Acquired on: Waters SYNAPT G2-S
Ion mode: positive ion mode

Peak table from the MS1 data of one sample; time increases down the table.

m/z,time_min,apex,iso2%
133.065,5.10,1.8e3,-
167.918,5.10,1.5e3,-
218.929,5.10,1.1e3,-
110.009,5.10,4.9e2,-
187.126,5.10,4.2e2,-
414.272,5.10,3.7e2,-
107.050,5.10,3.6e2,-
222.960,5.10,3.4e2,-
293.148,5.10,3.3e2,-
194.930,5.10,3.1e2,-
201.888,5.10,2.8e2,-
203.107,5.16,1.6e3,-
191.941,5.16,1.5e3,-
425.142,5.16,1.4e3,-
130.967,5.16,1.1e3,-
475.121,5.16,1.0e3,-
153.023,5.16,9.9e2,-
321.063,5.16,8.4e2,-
114.972,5.16,6.2e2,-
245.076,5.16,5.8e2,-
223.095,5.24,2.0e3,-
239.060,5.24,1.3e3,-
181.933,5.24,8.5e2,-
159.078,5.24,3.0e2,-
219.103,5.24,1.7e2,-
115.055,5.30,1.6e3,-
250.900,5.30,1.4e3,-
431.188,5.30,1.1e3,-
269.911,5.30,7.6e2,-
309.937,5.30,6.3e2,-
166.960,5.30,4.2e2,-
301.125,5.30,4.0e2,-
345.178,5.30,3.9e2,-
246.895,5.30,3.5e2,-
130.008,5.30,3.0e2,-
307.862,5.30,2.9e2,-
213.923,5.30,2.7e2,-
173.984,5.30,2.3e2,-
401.177,5.35,1.4e3,-
112.956,5.35,1.3e3,-
